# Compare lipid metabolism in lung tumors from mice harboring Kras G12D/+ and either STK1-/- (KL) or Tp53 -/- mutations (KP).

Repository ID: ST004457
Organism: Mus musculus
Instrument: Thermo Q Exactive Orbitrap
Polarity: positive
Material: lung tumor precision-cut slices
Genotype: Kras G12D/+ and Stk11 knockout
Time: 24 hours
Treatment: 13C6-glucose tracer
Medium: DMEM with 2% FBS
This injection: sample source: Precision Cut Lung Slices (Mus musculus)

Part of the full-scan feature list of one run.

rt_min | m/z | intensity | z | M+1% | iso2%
17.51 | 929.756 | 3.2e6 | 1 | 65 | -
17.51 | 1001.826 | 2.8e6 | - | - | -
17.51 | 931.850 | 2.3e6 | - | - | -
17.51 | 807.763 | 1.6e6 | - | - | -
17.51 | 1003.853 | 1.5e6 | - | - | -
17.51 | 948.742 | 1.1e6 | 1 | 60 | -
17.51 | 987.905 | 7.5e5 | - | - | -
17.52 | 890.817 | 2.0e6 | - | - | -
17.52 | 1649.984 | 1.5e6 | 1 | 93 | -
17.52 | 983.783 | 6.0e5 | - | - | -
17.54 | 998.817 | 3.8e6 | 1 | 71 | -
17.56 | 932.766 | 4.2e6 | - | - | -
17.58 | 930.845 | 3.6e6 | - | - | -
17.58 | 935.824 | 1.8e6 | - | - | -
17.58 | 891.821 | 1.3e6 | - | - | -
17.58 | 867.780 | 1.2e6 | - | - | -
17.58 | 912.838 | 7.2e5 | - | - | -
17.59 | 706.649 | 8.4e5 | - | - | -
17.60 | 862.822 | 1.1e6 | 1 | 69 | -
17.60 | 957.820 | 7.2e5 | - | - | -
17.61 | 936.832 | 6.6e5 | - | - | -
17.61 | 906.753 | 6.2e5 | - | - | -
17.62 | 929.835 | 6.6e6 | - | - | -
17.62 | 953.820 | 3.1e6 | - | - | -
17.62 | 934.821 | 2.4e6 | - | - | -
17.62 | 978.849 | 1.6e6 | - | - | -
17.62 | 868.783 | 8.6e5 | - | - | -
17.63 | 889.761 | 2.0e6 | 1 | 70 | -
17.63 | 907.773 | 1.6e6 | - | - | -
17.63 | 955.764 | 1.0e6 | - | - | -
17.63 | 862.787 | 9.6e5 | 1 | 63 | -
17.63 | 1425.392 | 9.4e5 | 1 | 102 | 92
17.63 | 958.822 | 9.1e5 | - | - | -
17.63 | 866.799 | 7.2e5 | - | - | -
17.65 | 900.801 | 5.4e6 | - | - | -
17.65 | 954.759 | 2.6e6 | - | - | -
17.65 | 934.791 | 6.2e5 | - | - | -
17.66 | 930.790 | 9.6e5 | - | - | -
17.66 | 856.776 | 8.5e5 | 1 | 65 | -
17.67 | 928.833 | 4.4e6 | - | - | -
17.67 | 908.774 | 8.7e5 | 1 | 45 | -
17.67 | 696.665 | 8.3e5 | 1 | 55 | -
17.68 | 668.634 | 4.3e6 | 1 | 46 | 13
17.68 | 953.756 | 3.8e6 | - | - | -
17.68 | 969.730 | 1.1e6 | - | - | -
17.68 | 933.788 | 8.0e5 | - | - | -
17.69 | 931.794 | 6.4e5 | - | - | -
17.69 | 1202.334 | 6.0e5 | - | - | -
17.70 | 813.684 | 1.1e6 | 1 | 55 | 22
17.70 | 815.701 | 7.7e5 | - | - | -
17.71 | 1203.335 | 7.6e5 | 1 | 92 | 63
17.72 | 673.589 | 2.6e6 | 1 | 50 | 13
17.72 | 990.823 | 6.1e5 | 1 | 65 | 32
17.72 | 970.733 | 7.4e5 | - | - | -
17.88 | 734.570 | 5.7e6 | 1 | 40 | 9
17.88 | 732.555 | 3.7e6 | 1 | 43 | -
17.88 | 706.539 | 2.3e6 | 1 | 39 | 11
17.88 | 758.570 | 1.9e6 | 1 | 47 | -
17.88 | 813.685 | 1.7e6 | 1 | 50 | -
17.88 | 760.586 | 1.6e6 | 1 | 46 | 12
17.88 | 782.570 | 1.6e6 | 1 | 37 | 10
17.88 | 703.576 | 1.2e6 | 1 | 40 | 6
17.88 | 815.701 | 9.5e5 | 1 | 50 | 17
17.88 | 811.670 | 7.9e5 | 1 | 47 | -
17.88 | 806.570 | 7.7e5 | 1 | 47 | 27
17.88 | 737.580 | 6.8e5 | 1 | 44 | -
17.99 | 858.527 | 8.2e5 | 1 | 52 | -
18.00 | 837.548 | 2.4e6 | - | - | -
18.00 | 791.563 | 2.4e6 | 1 | 27 | 9
18.00 | 788.545 | 2.3e6 | 1 | 47 | -
18.00 | 840.575 | 1.5e6 | 1 | 49 | -
18.00 | 839.562 | 8.2e5 | - | - | -
18.00 | 810.528 | 6.9e5 | 1 | 46 | -
18.00 | 835.530 | 6.1e5 | - | - | -
18.01 | 812.544 | 6.2e6 | 1 | 49 | 18
18.03 | 790.560 | 5.2e6 | - | - | -
18.03 | 836.544 | 4.6e6 | - | - | -
18.03 | 838.558 | 1.9e6 | - | - | -
18.03 | 834.527 | 1.2e6 | - | - | -
18.03 | 762.529 | 9.2e5 | 1 | 43 | -
